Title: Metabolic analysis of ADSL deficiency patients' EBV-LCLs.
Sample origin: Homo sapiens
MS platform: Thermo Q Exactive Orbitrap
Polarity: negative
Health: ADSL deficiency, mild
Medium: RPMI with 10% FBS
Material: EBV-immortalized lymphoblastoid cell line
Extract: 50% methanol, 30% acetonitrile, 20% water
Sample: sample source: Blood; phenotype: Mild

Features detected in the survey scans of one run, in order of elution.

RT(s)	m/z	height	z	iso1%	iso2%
361	271.234	2.2e5	-	-	-
361	124.108	1.2e5	-	-	-
361	226.109	7.3e4	-	-	-
361	224.093	5.4e4	-	-	-
361	220.110	5.2e4	-	-	-
362	129.092	7.3e5	-	-	-
362	115.040	4.4e5	-	-	-
362	114.902	6.4e4	-	-	-
364	76.970	3.2e5	-	-	-
364	114.936	1.2e5	-	-	-
364	269.103	6.4e4	-	-	-
364	135.024	5.5e4	-	-	-
364	290.988	5.3e4	-	-	-
365	125.900	3.9e5	-	-	-
365	216.830	1.0e5	-	-	-
365	381.204	8.9e4	-	-	-
365	156.943	6.5e4	-	-	-
365	211.098	6.3e4	-	-	-
366	123.116	5.3e5	-	-	-
366	164.114	1.9e5	-	-	-
366	124.117	1.7e5	-	-	-
366	212.024	1.4e5	-	-	-
366	336.051	8.7e4	-	-	-
367	220.008	2.7e5	-	-	-
367	125.119	1.1e5	-	-	-
367	225.796	8.5e4	-	-	-
367	442.015	5.7e4	-	-	-
367	223.109	5.7e4	-	-	-
369	132.868	5.7e5	-	-	-
369	124.127	1.8e5	-	-	-
369	219.186	1.3e5	-	-	-
369	208.104	1.1e5	-	-	-
369	189.040	5.1e4	-	-	-
370	221.801	9.7e4	-	-	-
370	94.984	6.3e4	-	-	-
371	73.030	4.6e5	-	-	-
371	125.900	4.1e5	-	-	-
371	127.897	1.6e5	-	-	-
371	223.798	1.2e5	-	-	-
371	139.976	6.6e4	-	-	-
372	136.033	6.4e5	-	-	-
372	261.167	6.0e4	-	-	-
374	124.137	9.0e4	-	-	-
374	190.016	8.5e4	-	-	-
374	182.080	7.2e4	-	-	-
375	152.072	1.0e5	-	-	-
375	183.066	4.8e4	-	-	-
376	85.030	4.4e5	-	-	-
376	151.061	2.5e5	-	-	-
376	325.985	6.0e4	-	-	-
377	180.926	1.6e5	-	-	-
377	246.898	1.2e5	-	-	-
377	286.891	6.0e4	-	-	-
377	219.141	5.1e4	-	-	-
379	125.900	1.9e5	-	-	-
379	293.049	6.6e4	-	-	-
379	158.944	6.4e4	-	-	-
379	182.923	5.4e4	-	-	-
379	317.972	4.8e4	-	-	-
380	73.030	4.4e5	-	-	-
380	115.059	3.9e5	-	-	-
380	172.015	1.5e5	-	-	-
381	153.092	8.3e4	-	-	-
381	200.889	7.3e4	-	-	-
381	174.012	5.5e4	-	-	-
381	140.934	4.9e4	-	-	-
382	135.024	1.3e5	-	-	-
382	198.892	9.6e4	-	-	-
382	238.885	5.9e4	-	-	-
384	129.092	6.4e5	-	-	-
384	92.928	5.9e5	-	-	-
384	192.988	1.2e5	-	-	-
384	114.051	1.1e5	-	-	-
384	224.013	9.3e4	-	-	-
384	72.009	5.8e4	-	-	-
386	75.009	2.5e5	-	-	-
386	219.164	1.1e5	-	-	-
386	134.897	1.0e5	-	-	-
386	386.973	7.0e4	-	-	-
386	269.212	6.1e4	-	-	-
386	311.114	5.1e4	-	-	-
387	135.026	1.5e5	-	-	-
389	308.996	2.5e5	-	-	-
389	249.920	2.1e5	-	-	-
389	247.923	1.7e5	-	-	-
389	211.061	5.3e4	-	-	-
389	254.080	5.2e4	-	-	-
390	132.900	2.3e5	-	-	-
390	251.918	1.1e5	-	-	-
390	119.947	8.8e4	-	-	-
390	271.067	6.7e4	-	-	-
390	299.114	5.5e4	-	-	-
390	267.076	5.5e4	-	-	-
391	114.052	1.4e5	-	-	-
391	199.805	1.1e5	-	-	-
391	114.068	1.1e5	-	-	-
391	153.869	1.1e5	-	-	-
391	114.043	7.8e4	-	-	-
391	114.062	7.2e4	-	-	-
391	203.056	6.9e4	-	-	-
391	217.072	6.9e4	-	-	-
391	100.971	5.4e4	-	-	-
391	405.847	5.3e4	-	-	-
393	212.839	1.1e5	-	-	-
393	386.716	9.3e4	-	-	-
393	141.924	6.7e4	-	-	-
393	479.890	6.2e4	-	-	-
393	138.890	5.2e4	-	-	-
394	135.895	5.0e5	-	-	-
394	326.760	2.1e5	-	-	-
394	96.978	1.8e5	-	-	-
394	208.845	1.5e5	-	-	-
394	192.088	1.1e5	-	-	-
394	384.719	1.0e5	-	-	-
394	96.966	1.0e5	-	-	-
394	418.184	7.6e4	-	-	-
394	444.675	7.4e4	-	-	-
394	223.109	6.9e4	-	-	-
394	257.103	5.8e4	-	-	-
394	311.102	5.4e4	-	-	-
395	115.053	1.1e5	-	-	-
395	226.049	9.4e4	-	-	-
395	421.931	8.8e4	-	-	-
395	191.020	8.3e4	-	-	-
395	243.088	8.2e4	-	-	-
395	334.992	8.2e4	-	-	-
395	270.075	6.9e4	-	-	-
395	307.167	6.8e4	-	-	-
395	239.004	5.7e4	-	-	-
395	316.981	4.9e4	-	-	-
396	270.798	3.1e5	-	-	-
396	132.954	2.9e5	-	-	-
396	138.860	2.8e5	-	-	-
396	75.009	2.5e5	-	-	-
396	96.973	1.4e5	-	-	-
396	96.960	1.1e5	-	-	-
396	306.013	8.4e4	-	-	-
396	330.754	8.3e4	-	-	-
396	146.046	8.1e4	-	-	-
396	72.993	7.2e4	-	-	-
396	382.722	6.7e4	-	-	-
396	284.091	6.4e4	-	-	-
396	185.022	6.0e4	-	-	-
396	504.630	6.0e4	-	-	-
396	423.928	5.0e4	-	-	-
396	194.997	4.8e4	-	-	-
398	288.909	5.4e5	-	-	-
398	268.801	4.7e5	-	-	-
398	256.060	3.9e5	-	-	-
398	74.962	3.7e5	-	-	-
398	188.093	3.3e5	-	-	-
398	324.763	1.2e5	-	-	-
398	189.077	1.1e5	-	-	-
398	196.065	1.1e5	-	-	-
398	244.119	1.1e5	-	-	-
398	388.713	8.1e4	-	-	-
398	279.053	7.9e4	-	-	-
398	140.986	6.9e4	-	-	-
398	175.829	6.2e4	-	-	-
398	347.138	6.1e4	-	-	-
398	284.775	6.0e4	-	-	-
398	288.022	5.4e4	-	-	-
398	108.902	5.4e4	-	-	-
398	254.044	5.2e4	-	-	-
398	560.592	5.2e4	-	-	-
398	258.075	4.8e4	-	-	-
398	406.903	4.8e4	-	-	-
399	130.957	6.7e5	-	-	-
399	209.934	6.3e5	1	15	34
399	273.102	5.3e5	-	-	-
399	417.180	3.6e5	-	-	-
399	266.804	2.8e5	-	-	-
399	152.872	2.6e5	-	-	-
399	152.884	2.5e5	-	-	-
399	275.099	2.0e5	-	-	-
399	258.057	1.6e5	-	-	-
399	304.016	1.2e5	-	-	-
399	361.975	9.6e4	-	-	-
399	281.091	9.4e4	-	-	-
399	154.881	8.7e4	-	-	-
399	120.949	7.8e4	-	-	-
399	328.169	7.0e4	-	-	-
399	220.083	6.9e4	-	-	-
399	333.112	6.5e4	-	-	-
399	207.087	6.5e4	-	-	-
399	419.934	6.1e4	-	-	-
399	159.030	5.7e4	-	-	-
399	271.119	5.6e4	-	-	-
399	229.048	5.5e4	-	-	-
399	446.672	5.4e4	-	-	-
400	248.054	3.6e5	-	-	-
400	154.869	2.0e5	-	-	-
400	210.842	1.8e5	-	-	-
400	328.757	1.8e5	-	-	-
400	76.959	1.6e5	-	-	-
400	212.929	1.6e5	-	-	-
400	118.952	1.6e5	-	-	-
400	272.795	1.2e5	-	-	-
400	247.061	9.2e4	-	-	-
400	411.090	8.0e4	-	-	-
400	363.972	7.9e4	-	-	-
400	216.088	7.1e4	-	-	-
400	502.633	5.9e4	-	-	-
400	259.059	5.7e4	-	-	-
400	310.130	5.5e4	-	-	-
400	228.046	5.5e4	-	-	-
400	422.159	5.4e4	-	-	-
400	297.086	5.3e4	-	-	-
400	190.072	5.3e4	-	-	-
401	96.922	2.3e5	-	-	-
401	242.104	1.2e5	-	-	-
401	329.153	1.1e5	-	-	-
401	261.055	1.0e5	-	-	-
401	386.183	9.5e4	-	-	-
401	289.909	8.2e4	-	-	-
401	191.056	8.1e4	-	-	-
401	233.103	8.0e4	-	-	-
401	99.926	7.6e4	-	-	-
401	442.677	6.8e4	-	-	-
401	178.054	6.7e4	-	-	-
401	155.035	5.9e4	-	-	-
401	239.093	5.5e4	-	-	-
403	142.051	2.4e5	-	-	-
403	150.887	2.3e5	-	-	-
403	268.902	1.8e5	-	-	-
403	137.892	1.6e5	-	-	-
403	96.967	1.2e5	-	-	-
403	238.049	1.1e5	-	-	-
403	132.030	9.1e4	-	-	-
403	274.105	8.1e4	-	-	-
403	155.866	6.1e4	-	-	-
403	189.040	5.6e4	-	-	-
403	159.103	4.9e4	-	-	-
404	103.999	6.9e5	-	-	-
404	287.912	2.0e5	-	-	-
404	139.015	9.3e4	-	-	-
404	346.879	6.4e4	-	-	-
404	153.056	4.8e4	-	-	-
404	181.062	4.8e4	-	-	-
405	174.829	7.0e5	-	-	-
405	240.065	2.4e5	-	-	-
405	364.890	1.3e5	-	-	-
405	419.177	1.1e5	-	-	-
405	154.037	9.1e4	-	-	-
405	259.083	5.3e4	-	-	-
405	241.108	4.8e4	-	-	-
406	87.009	3.3e5	-	-	-
406	270.899	8.4e4	-	-	-
406	242.062	7.2e4	-	-	-
406	231.088	6.2e4	-	-	-
406	198.023	6.0e4	-	-	-
406	366.887	5.9e4	-	-	-
406	151.076	5.3e4	-	-	-
406	144.030	5.2e4	-	-	-
406	178.843	5.1e4	-	-	-
408	115.040	5.0e5	-	-	-
408	129.056	4.8e5	-	-	-
408	111.020	3.3e5	-	-	-
408	219.208	6.4e4	-	-	-
408	248.838	6.0e4	-	-	-
408	197.093	6.0e4	-	-	-
408	170.090	5.2e4	-	-	-
408	290.906	4.8e4	-	-	-
409	195.811	6.8e5	-	-	-
409	160.842	4.1e5	-	-	-
409	199.805	3.9e5	-	-	-
409	162.839	3.3e5	-	-	-
409	176.826	2.4e5	-	-	-
409	174.839	9.9e4	-	-	-
409	250.835	7.2e4	-	-	-
409	216.781	6.9e4	-	-	-
409	127.015	5.4e4	-	-	-
410	173.829	6.1e5	-	-	-
410	96.978	2.4e5	-	-	-
410	198.892	1.2e5	-	-	-
410	214.783	1.2e5	-	-	-
410	175.826	5.4e4	-	-	-
410	280.983	4.9e4	-	-	-
411	129.092	7.0e5	-	-	-
411	125.900	1.5e5	-	-	-
411	282.085	7.9e4	-	-	-
411	158.944	6.6e4	-	-	-
411	238.885	6.1e4	-	-	-
411	200.174	4.9e4	-	-	-
411	219.141	4.8e4	-	-	-
413	112.041	1.8e5	-	-	-
413	253.145	5.8e4	-	-	-
413	140.934	4.8e4	-	-	-
414	180.926	1.8e5	-	-	-
414	246.898	1.2e5	-	-	-
414	213.784	1.1e5	-	-	-
414	215.781	8.9e4	-	-	-
414	286.891	7.8e4	-	-	-
414	182.923	6.4e4	-	-	-
415	153.092	7.6e4	-	-	-
415	211.786	5.9e4	-	-	-
415	201.113	4.8e4	-	-	-
416	76.970	2.7e5	-	-	-
416	176.843	6.5e4	-	-	-
418	252.169	5.4e4	-	-	-
418	84.991	5.1e4	-	-	-
418	183.066	4.9e4	-	-	-
419	111.009	5.2e4	-	-	-
420	102.056	5.9e5	-	-	-
420	80.917	2.1e5	-	-	-
420	168.078	9.2e4	-	-	-
420	245.043	7.2e4	-	-	-
420	156.078	5.2e4	-	-	-
421	78.919	1.9e5	-	-	-
421	219.164	1.1e5	-	-	-
423	111.020	6.7e5	1	5	-
423	96.977	3.2e5	-	-	-
423	221.801	1.0e5	-	-	-
423	222.791	4.8e4	-	-	-
424	116.929	3.9e5	-	-	-
424	243.062	8.6e4	-	-	-
425	125.900	4.3e5	-	-	-
425	289.057	6.3e4	-	-	-
425	121.041	5.8e4	-	-	-
428	80.917	2.3e5	-	-	-
428	187.109	8.5e4	-	-	-
428	225.796	7.6e4	-	-	-
429	127.897	2.0e5	-	-	-
429	139.985	7.6e4	-	-	-
429	181.029	5.7e4	-	-	-
430	143.035	2.6e5	-	-	-
430	163.040	6.0e4	-	-	-
432	96.977	3.0e5	-	-	-
432	223.798	1.5e5	-	-	-
433	417.189	1.9e5	1	24	-
433	259.986	8.2e4	-	-	-
433	109.030	6.4e4	-	-	-
433	211.061	4.8e4	-	-	-
434	115.040	4.6e5	1	8	-
434	360.131	3.3e5	-	-	-
434	71.014	2.7e5	-	-	-
434	315.094	1.3e5	-	-	-
434	153.017	7.5e4	-	-	-
435	119.035	1.6e5	-	-	-
435	242.042	1.5e5	-	-	-
435	166.040	5.2e4	-	-	-
437	349.162	1.8e5	-	-	-
437	114.936	1.2e5	-	-	-
437	108.022	7.3e4	-	-	-
437	149.024	5.3e4	-	-	-
438	113.025	4.2e5	-	-	-
438	202.049	3.4e5	1	11	-
438	308.013	1.5e5	-	-	-
438	348.006	8.2e4	-	-	-
438	260.129	7.8e4	-	-	-
438	197.082	6.8e4	-	-	-
438	361.134	6.2e4	-	-	-
438	95.014	4.9e4	-	-	-
439	125.900	3.6e5	-	-	-
439	191.056	2.0e5	-	-	-
439	212.835	1.7e5	-	-	-
439	381.204	7.2e4	-	-	-
440	354.033	4.8e4	-	-	-
442	76.970	3.5e5	-	-	-
442	214.833	2.1e5	-	-	-
442	243.055	9.2e4	-	-	-
442	216.831	9.1e4	-	-	-
442	413.978	6.4e4	-	-	-
443	129.092	6.9e5	-	-	-
443	194.940	6.6e4	-	-	-
445	211.002	2.1e5	-	-	-
447	85.030	4.6e5	-	-	-
447	80.917	2.5e5	-	-	-
447	130.931	1.2e5	-	-	-
448	181.087	5.5e4	-	-	-
449	219.187	1.3e5	-	-	-
449	227.079	9.9e4	-	-	-
449	94.984	7.0e4	-	-	-
449	290.988	5.1e4	-	-	-
450	222.098	4.9e5	-	-	-
450	73.030	4.9e5	-	-	-
450	312.953	4.8e4	-	-	-
450	160.098	4.7e4	-	-	-
452	101.024	5.3e5	-	-	-
452	167.071	5.8e4	-	-	-
453	102.056	6.2e5	1	6	-
453	115.040	5.0e5	-	-	-
453	78.919	2.5e5	-	-	-
453	141.017	6.0e4	-	-	-
453	224.999	5.2e4	-	-	-
453	185.007	4.8e4	-	-	-
454	97.004	6.6e4	-	-	-
454	219.142	6.1e4	-	-	-
454	219.211	5.6e4	-	-	-
454	256.086	4.9e4	-	-	-
455	262.145	8.7e4	-	-	-
455	206.103	5.8e4	-	-	-
455	284.983	5.0e4	-	-	-
455	297.244	4.8e4	-	-	-
457	129.092	6.5e5	-	-	-
457	103.999	5.4e5	-	-	-
457	95.980	5.0e5	-	-	-
457	116.935	6.6e4	-	-	-
458	124.122	7.1e5	-	-	-
458	157.037	5.6e5	-	-	-
